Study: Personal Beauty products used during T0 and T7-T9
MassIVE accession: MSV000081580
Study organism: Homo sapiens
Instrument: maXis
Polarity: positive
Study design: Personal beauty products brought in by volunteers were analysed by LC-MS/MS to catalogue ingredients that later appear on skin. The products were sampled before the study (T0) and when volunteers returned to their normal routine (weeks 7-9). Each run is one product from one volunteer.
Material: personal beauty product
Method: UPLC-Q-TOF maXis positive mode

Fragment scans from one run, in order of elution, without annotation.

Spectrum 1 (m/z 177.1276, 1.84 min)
# m/z,INTENSITY [%]
177.1285,52
161.0639,85
160.0031,36
159.9660,100
158.9592,50
158.0077,70
149.9855,12
149.1306,53
146.0673,14
135.1199,57
135.0275,18
133.1032,31
131.0902,55
128.9528,54
124.9965,56
117.9312,40
116.9768,49
115.9791,56
107.0810,42
106.9885,36
101.0562,44
93.0687,48

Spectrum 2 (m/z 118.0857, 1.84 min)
# m/z,INTENSITY [%]
118.0866,100
101.7349,23

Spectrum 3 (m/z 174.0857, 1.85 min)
# m/z,INTENSITY [%]
158.0023,44
155.1024,50
155.0281,51
146.0288,41
145.0632,100
127.0632,50
111.0778,41
107.0892,43
96.9362,57

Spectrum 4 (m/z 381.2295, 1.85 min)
# m/z,INTENSITY [%]
357.1591,30
355.1968,27
353.1241,26
333.0793,29
284.1204,32
277.1589,64
265.0981,27
259.1374,32
251.0945,30
250.0812,29
249.1515,35
248.1671,37
232.0781,31
215.0384,23
204.0804,30
199.0733,32
195.0741,32
189.9848,25
183.9961,28
181.0391,23
158.0877,62
157.0827,100

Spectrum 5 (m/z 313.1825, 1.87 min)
# m/z,INTENSITY [%]
304.1449,37
297.1921,29
295.1633,41
293.2128,35
285.0628,36
283.1160,31
277.0575,35
271.2641,41
247.2256,52
233.1223,52
229.2352,25
229.2129,71
229.1901,37
209.1582,38
208.7559,34
200.1025,44
181.0792,46
159.9704,50
149.0592,100
131.0515,70
105.0316,62
85.0998,49

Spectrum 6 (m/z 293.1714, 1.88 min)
# m/z,INTENSITY [%]
293.1690,61
280.1235,19
278.1425,15
277.1299,23
275.2590,17
275.1383,11
263.2015,12
263.1306,12
231.0888,28
213.0742,17
204.0902,17
203.0907,99
201.9079,16
195.0102,11
187.8835,11
182.1187,13
179.0842,12
157.0498,100
140.0682,12
115.0392,12
107.0707,22
99.9939,13

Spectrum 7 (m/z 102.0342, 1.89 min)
# m/z,INTENSITY [%]
99.5303,45
89.5808,15
88.0225,100
87.3724,10
81.5199,27
80.7159,5
79.0174,32

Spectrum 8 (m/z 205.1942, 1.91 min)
# m/z,INTENSITY [%]
205.1979,62
195.0269,52
194.1035,33
193.0829,54
190.0698,40
186.9609,42
169.0807,39
149.1638,19
149.1306,100
144.0680,16
135.1154,26
123.1189,41
122.0997,41
121.1000,23
118.9395,25
109.1129,36
95.0818,34
81.0664,41

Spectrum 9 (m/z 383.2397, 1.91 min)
# m/z,INTENSITY [%]
337.0752,23
333.2501,26
315.1290,23
314.1381,23
309.1371,31
291.1620,26
284.1139,29
278.1407,31
277.1567,86
276.1351,27
273.1207,25
270.0934,29
268.1464,32
252.1574,22
228.0990,23
198.1124,23
197.1091,24
182.0839,25
173.0827,33
157.0847,100
153.1231,24
145.0168,23

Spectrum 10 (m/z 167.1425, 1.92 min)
# m/z,INTENSITY [%]
167.1463,100
150.0148,33
149.1298,40
144.9666,45
139.0349,38
107.0872,34
95.0508,40

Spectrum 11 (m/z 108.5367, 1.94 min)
# m/z,INTENSITY [%]
99.2934,5
98.5148,85
89.5037,100
88.5115,64

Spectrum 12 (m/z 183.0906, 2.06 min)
# m/z,INTENSITY [%]
183.0885,50
178.9960,60
173.1060,52
172.0797,53
169.0794,54
162.0567,53
159.9684,85
151.0710,51
148.9817,45
143.9606,48
141.9568,100
132.9244,55
131.9775,46
128.9661,55
127.9814,44
125.0588,44
123.0461,45
113.9683,69
96.9715,46
95.0818,44
95.0527,50
85.0668,50

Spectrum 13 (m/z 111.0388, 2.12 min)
# m/z,INTENSITY [%]
111.0360,47
99.0172,100
90.0066,87
87.0123,91

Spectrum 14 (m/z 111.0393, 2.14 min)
# m/z,INTENSITY [%]
99.0094,92
88.0278,100
87.0026,94

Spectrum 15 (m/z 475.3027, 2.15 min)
# m/z,INTENSITY [%]
405.2301,8
383.0552,9
360.2202,10
359.2210,11
345.2156,8
319.1436,6
319.1010,10
303.0573,7
293.1687,8
277.1502,9
267.1562,16
265.1565,7
255.1438,10
251.1553,10
250.1485,27
249.1477,100
247.1067,7
218.1221,10
209.1526,7
200.1125,8
153.1280,7
125.0277,8

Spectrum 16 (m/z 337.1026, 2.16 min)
# m/z,INTENSITY [%]
337.1031,100
335.0925,20
319.2822,16
317.2146,24
317.1355,17
316.3654,9
314.1416,18
313.1804,20
295.1702,11
294.1778,19
291.0247,16
280.0803,15
272.8776,12
255.1018,19
243.0670,18
234.0279,9
231.1506,22
225.0795,24
223.1480,13
215.0531,17
129.0677,13
85.0961,24

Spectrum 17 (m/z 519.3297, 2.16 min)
# m/z,INTENSITY [%]
501.3031,24
499.2533,37
425.2407,24
405.1260,28
397.2697,39
381.7334,26
365.9288,28
345.3412,31
345.1380,35
307.2072,24
306.1314,28
296.1581,34
294.1786,24
293.2118,31
293.1724,100
278.1540,27
249.0668,24
218.0840,29
204.1486,34
190.1740,28
189.1247,92
174.0542,24

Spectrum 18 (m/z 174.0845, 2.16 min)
# m/z,INTENSITY [%]
157.9727,54
150.0221,49
145.0636,100
143.0033,39
132.0046,32
121.0628,54
83.0527,70

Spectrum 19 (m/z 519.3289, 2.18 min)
# m/z,INTENSITY [%]
417.2313,15
374.2122,21
345.7143,18
319.1294,17
295.1667,16
294.1793,17
293.1735,100
280.1268,15
274.7328,18
268.1723,24
250.1567,19
249.1488,51
249.0291,17
234.8740,14
227.1571,18
189.1223,17
175.1075,17
160.1264,18
157.0770,22
125.0321,24
108.1411,16
100.0137,16

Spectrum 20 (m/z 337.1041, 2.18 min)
# m/z,INTENSITY [%]
337.1083,100
335.1006,20
326.1461,13
316.1673,21
314.1909,12
295.2657,10
295.1667,17
292.1212,18
287.0399,17
286.7066,13
283.9027,8
276.7102,32
273.1042,22
272.0834,22
271.1169,16
265.0917,24
247.0910,22
243.1816,20
225.0854,25
157.0446,21
151.1003,47
85.1053,16

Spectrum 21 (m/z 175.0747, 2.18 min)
# m/z,INTENSITY [%]
175.0744,100
171.0380,24
160.0786,26
159.1142,24
158.0046,52
149.1006,25
147.1191,20
145.0910,11
145.0641,73
125.0010,16
119.0978,20
106.9903,21

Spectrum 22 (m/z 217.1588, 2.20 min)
# m/z,INTENSITY [%]
217.1561,100
213.0723,31
212.9649,22
199.9410,27
199.1463,39
198.1292,44
195.9080,28
185.1062,37
184.1095,38
176.9327,39
172.0796,40
171.1187,38
171.0328,33
162.0719,49
160.9551,24
147.0806,77
130.0748,34
129.0669,62
117.0736,34
105.0684,30
97.9922,31
97.0988,25

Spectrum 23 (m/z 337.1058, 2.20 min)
# m/z,INTENSITY [%]
337.1040,100
319.2964,49
313.1487,51
312.1013,56
277.1304,42
276.0856,48
273.1207,52
235.0417,49
231.1204,48
225.0944,70
222.1128,46
209.1555,57
208.0902,60
203.0984,60
198.0481,42
196.0305,63
187.1131,57
181.0793,38
166.9984,43
151.1129,52
143.9964,47
80.9501,44

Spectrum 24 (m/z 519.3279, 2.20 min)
# m/z,INTENSITY [%]
481.2508,21
462.2657,19
422.6865,20
407.1332,32
406.0549,27
405.1941,26
401.7400,24
382.2308,21
294.1816,43
293.1696,100
290.1030,24
283.0961,24
282.1202,22
276.1351,24
266.0767,26
255.1367,24
251.7282,22
249.1440,56
200.1547,23
189.1265,22
179.0758,38
140.0682,21

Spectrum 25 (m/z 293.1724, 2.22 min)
# m/z,INTENSITY [%]
293.1722,58
280.0370,11
277.2230,14
277.1285,21
271.1725,11
254.1437,11
253.1274,26
251.1639,11
245.1075,16
229.0968,14
213.0839,12
203.1301,18
203.0905,91
175.1259,11
162.0617,10
158.0537,17
157.0481,100
138.9962,12
133.0466,11
115.0383,12
110.9144,13
91.0507,18

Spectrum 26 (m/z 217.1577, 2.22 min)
# m/z,INTENSITY [%]
217.1562,100
201.1881,26
194.0979,28
187.0315,19
185.0953,24
182.0704,32
181.0471,23
175.0259,25
174.9576,27
171.0926,19
166.0133,9
155.0999,22
149.0885,13
147.0805,43
140.0776,33
133.0688,40
131.0219,35
129.0670,68
103.0788,31
100.9963,20
99.0775,19
91.0526,16

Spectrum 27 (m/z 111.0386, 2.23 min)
# m/z,INTENSITY [%]
106.0303,100
99.0281,50
99.0122,89
94.0687,56
93.0285,88
90.8876,27
87.0030,97
84.9348,55

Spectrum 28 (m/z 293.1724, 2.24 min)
# m/z,INTENSITY [%]
293.1721,79
277.1270,34
276.2747,11
275.2638,16
272.1590,11
231.0875,10
213.0724,11
203.0910,55
193.0857,15
185.0414,10
180.0722,10
179.0723,16
167.0371,10
161.0583,14
158.0512,23
157.0493,100
157.0173,12
139.0045,43
129.0181,12
115.0391,18
107.0729,11
91.0526,10

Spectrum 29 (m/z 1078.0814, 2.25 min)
# m/z,INTENSITY [%]
1068.9866,6
1047.0270,6
998.5641,8
843.0214,12
787.5706,7
703.5739,7
695.0363,10
690.9438,12
663.3154,6
641.1897,9
635.3485,7
613.6638,13
508.8405,7
507.3438,9
370.1777,7
294.1704,12
249.1642,11
205.1526,6
203.0396,5
158.1128,3
158.0853,11
157.0842,100

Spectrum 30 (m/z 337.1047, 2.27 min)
# m/z,INTENSITY [%]
337.1052,100
332.1478,27
323.1124,27
317.1297,21
315.8706,15
315.2173,29
314.1448,35
313.1453,16
301.0845,19
292.1349,20
280.1536,21
276.1517,16
271.1858,25
257.1189,28
255.1368,16
201.0051,16
200.1126,24
192.0511,27
175.0260,26
157.0496,30
137.1287,30
108.0894,35

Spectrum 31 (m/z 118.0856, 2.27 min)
# m/z,INTENSITY [%]
118.3224,17
118.0865,100

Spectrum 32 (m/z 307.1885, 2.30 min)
# m/z,INTENSITY [%]
307.1840,100
305.2970,25
303.2440,46
291.1060,32
288.1422,33
287.1745,30
286.8512,36
275.1547,34
269.1008,27
268.2503,46
265.1369,30
250.1440,35
249.1453,41
239.1219,48
238.0839,41
219.0626,20
179.0691,61
161.9123,54
161.0559,12
154.0247,48
151.9861,4

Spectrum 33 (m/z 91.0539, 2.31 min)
# m/z,INTENSITY [%]
91.0545,100
88.5227,13
79.0174,10
76.5122,10

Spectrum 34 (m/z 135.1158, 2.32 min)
# m/z,INTENSITY [%]
135.1168,100
79.0581,41

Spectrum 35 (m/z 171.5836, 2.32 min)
# m/z,INTENSITY [%]
160.0710,100
155.1048,67
145.9904,48
142.0065,95
133.0550,100
132.0045,64
129.0541,89
99.0379,44
88.0762,65

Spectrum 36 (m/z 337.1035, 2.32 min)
# m/z,INTENSITY [%]
337.1035,100
335.2125,24
335.1797,30
335.1099,25
318.9766,31
317.0799,21
314.1520,21
313.1380,31
310.0149,17
299.1143,41
295.1715,41
291.1603,33
277.1519,30
271.1888,34
261.1060,28
243.0947,16
225.0883,31
216.1184,31
190.0697,29
174.0541,30
157.0495,28
151.0966,33

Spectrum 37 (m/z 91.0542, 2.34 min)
# m/z,INTENSITY [%]
91.0535,100
88.0240,11
77.0855,6

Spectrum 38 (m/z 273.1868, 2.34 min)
# m/z,INTENSITY [%]
273.1883,100
271.2217,34
271.1887,62
256.0807,31
255.1797,83
255.1431,32
254.1290,40
251.1649,55
240.1469,38
239.0637,37
237.1464,35
233.0861,31
229.2083,66
203.1047,37
189.1282,50
187.8018,38
163.1417,37
160.0787,39
123.1167,42
121.1041,36
107.0667,33
101.0963,44

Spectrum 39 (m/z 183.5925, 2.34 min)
# m/z,INTENSITY [%]
181.0874,28
177.9788,33
177.1245,21
172.0875,21
169.0807,25
166.1056,24
165.0874,23
162.0112,22
160.0711,58
159.9667,25
153.0567,26
151.0686,52
142.9582,22
141.9577,32
133.9555,26
125.0433,25
113.9626,100
107.0831,24
97.9713,26
95.0857,28
84.9605,24
83.0879,21

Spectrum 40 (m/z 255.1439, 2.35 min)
# m/z,INTENSITY [%]
255.1436,73
246.7287,48
242.1597,76
240.1346,28
239.1682,58
237.2229,100
237.1801,61
235.0387,55
228.1380,83
223.1094,64
213.9729,65
201.1235,33
195.1353,51
189.9904,53
187.1186,72
173.0799,64
163.0732,30
153.0912,52
143.1008,41
131.1039,63
125.0922,71
85.1035,48

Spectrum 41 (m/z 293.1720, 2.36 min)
# m/z,INTENSITY [%]
293.1748,53
278.1241,14
277.1701,11
277.1314,19
275.2564,12
247.9982,12
242.2061,18
232.0910,10
231.0892,39
204.0935,12
203.0940,71
179.0678,11
158.0502,13
157.0800,11
157.0484,100
153.8127,11
133.9095,13
133.0471,15
120.0348,11
115.0348,11
107.9654,12
107.0680,25

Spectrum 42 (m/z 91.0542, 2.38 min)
# m/z,INTENSITY [%]
91.0544,100
88.5246,7
83.1778,8
79.0159,8

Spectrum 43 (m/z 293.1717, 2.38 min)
# m/z,INTENSITY [%]
293.1713,66
281.0493,16
277.1337,28
275.2603,11
271.1201,12
254.0455,12
238.1116,16
231.0910,15
206.0818,12
203.0925,40
191.1127,14
180.0748,12
179.0708,12
161.0863,15
161.0600,21
158.0495,14
157.0795,15
157.0501,100
139.0024,12
133.0646,12
115.0385,20
85.0998,11

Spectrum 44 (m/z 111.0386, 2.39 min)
# m/z,INTENSITY [%]
108.0170,100
100.1351,38
99.0122,93
88.0202,70

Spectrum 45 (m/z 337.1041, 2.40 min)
# m/z,INTENSITY [%]
337.1062,100
335.3436,41
335.1041,42
320.2882,35
309.1300,39
307.1165,30
304.2490,38
295.1667,45
291.1230,37
289.0846,38
285.9160,34
284.1908,41
283.1964,31
273.9459,44
273.1107,42
265.1435,50
255.0858,50
235.7676,39
226.1186,49
222.1157,46
157.0545,47
153.0493,52

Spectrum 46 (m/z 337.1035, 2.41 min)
# m/z,INTENSITY [%]
337.1050,100
335.0924,31
320.1529,27
313.1556,20
309.1474,27
304.1900,26
301.7159,26
298.8737,30
296.1717,25
295.1620,42
291.1070,23
289.1319,26
278.1107,32
277.0211,25
255.1451,33
237.0697,25
236.1370,35
225.0918,33
213.0635,39
185.0439,19
153.1255,33
151.1003,31

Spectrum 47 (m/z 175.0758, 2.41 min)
# m/z,INTENSITY [%]
175.0727,100
163.0807,14
162.0920,6
160.0757,23
159.1367,16
158.0102,12
149.1346,18
146.0672,19
145.0621,35
143.0175,13
132.0959,15
131.0811,16
117.9334,14
117.0692,6
106.9905,32

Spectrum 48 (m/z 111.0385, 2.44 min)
# m/z,INTENSITY [%]
99.0116,100
97.0556,11
96.0099,45
82.9983,39

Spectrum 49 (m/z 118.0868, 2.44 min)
# m/z,INTENSITY [%]
118.0855,100
94.0378,15

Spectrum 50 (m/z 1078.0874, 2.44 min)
# m/z,INTENSITY [%]
1031.5670,13
943.9962,14
886.1273,11
819.0140,24
812.8867,15
796.1454,12
690.3733,20
557.2223,14
506.7567,11
503.0222,15
501.1424,18
456.8571,20
447.1361,26
427.2844,12
370.9885,19
330.1432,12
293.1956,15
281.0991,14
250.1565,23
159.1040,18
158.0873,27
157.0836,100

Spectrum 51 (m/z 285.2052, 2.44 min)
# m/z,INTENSITY [%]
285.2041,39
271.2002,39
269.1432,36
266.1672,40
264.1472,93
263.9146,45
255.1396,46
253.1761,70
236.1339,39
227.0551,37
225.1859,75
221.1536,71
209.1541,52
195.1378,100
193.1655,39
179.1421,37
163.0222,38
151.1490,44
138.8824,37
133.1008,58
113.1257,43
99.1190,48

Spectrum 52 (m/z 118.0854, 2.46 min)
# m/z,INTENSITY [%]
118.0845,100
96.0086,18
90.9444,13

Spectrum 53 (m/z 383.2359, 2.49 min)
# m/z,INTENSITY [%]
381.3387,35
367.1158,31
357.2339,41
339.0450,44
336.8340,31
316.1776,33
313.1906,41
309.1437,36
299.0889,56
294.1700,38
283.1058,36
281.0790,45
280.1233,92
277.1604,69
262.1541,40
258.2003,37
223.0854,44
220.0788,69
195.1295,64
163.0882,53
157.0829,100
125.0298,34

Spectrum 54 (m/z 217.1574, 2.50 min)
# m/z,INTENSITY [%]
217.1557,66
209.0777,77
199.0591,59
198.0031,37
194.0972,66
189.0050,44
184.9762,32
183.0938,67
181.1246,61
181.0872,72
172.0925,47
169.0780,65
159.1091,58
147.0808,59
143.0816,20
130.0746,35
129.0676,100
119.0847,54
105.0683,69
91.0593,69

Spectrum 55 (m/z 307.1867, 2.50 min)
# m/z,INTENSITY [%]
307.1863,100
303.7254,30
301.1325,26
291.0822,15
285.9999,32
260.1078,22
250.2037,10
250.1471,26
249.1488,34
246.9908,24
245.0949,20
220.9083,32
220.0700,30
192.8479,4
182.1239,34
179.0677,38
161.0631,41
135.0413,13
133.1031,38
80.9500,27

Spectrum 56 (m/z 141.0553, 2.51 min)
# m/z,INTENSITY [%]
141.0529,100
126.0280,34
123.9584,29
123.1232,27
121.9700,28
117.9744,40
116.9681,43
100.8544,41
97.0615,39

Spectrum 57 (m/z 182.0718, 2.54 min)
# m/z,INTENSITY [%]
177.9813,21
173.9702,21
172.9909,27
172.0912,23
160.9702,27
160.0760,21
159.9686,29
157.9790,26
153.0714,27
151.0734,28
142.0633,21
141.9610,100
133.1009,27
129.0767,28
123.0416,21
113.9625,21
109.0983,21
97.9656,38
95.0925,27
87.9419,21
85.0631,19
83.0817,20

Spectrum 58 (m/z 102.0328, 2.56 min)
# m/z,INTENSITY [%]
100.0336,80
88.0217,85
84.9568,53
79.0174,100

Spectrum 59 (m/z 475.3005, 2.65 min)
# m/z,INTENSITY [%]
437.2293,18
435.8129,17
395.9079,19
385.1515,18
373.1517,16
360.2241,17
359.2212,19
309.1267,39
290.1708,18
287.1357,18
267.1560,25
256.1508,25
251.1672,35
250.1788,22
250.1512,48
249.1853,47
249.1473,100
209.1516,17
196.0278,20
154.0964,20
143.1080,18
133.9786,18

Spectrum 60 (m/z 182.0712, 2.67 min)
# m/z,INTENSITY [%]
177.9814,69
172.0842,72
160.0761,90
156.1366,93
153.1305,59
151.1087,77
151.0246,56
145.9881,62
144.0597,67
142.0634,53
141.9595,66
141.0275,100
139.9600,52
139.0583,56
139.0372,52
136.1248,69
136.1016,66
130.9605,49
122.1107,95
116.9682,53
109.0983,65
87.9494,62

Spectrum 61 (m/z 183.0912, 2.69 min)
# m/z,INTENSITY [%]
181.0901,28
172.0849,31
167.1475,21
165.1181,31
160.0744,26
159.9831,48
159.9644,57
151.1107,55
151.0711,38
149.1332,38
145.9905,31
143.9988,30
142.9610,42
141.9576,100
135.1200,41
133.1079,33
125.0589,29
114.9687,20
113.9626,77
107.0256,31
98.9688,48
97.9745,24

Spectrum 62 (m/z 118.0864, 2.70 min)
# m/z,INTENSITY [%]
118.0856,100
99.9502,26

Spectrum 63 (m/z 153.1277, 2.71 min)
# m/z,INTENSITY [%]
153.1267,100
138.0241,39
135.1028,24
121.0650,32
118.0933,26
117.0909,26
116.9726,26
111.0820,23
98.0710,26
97.0663,70
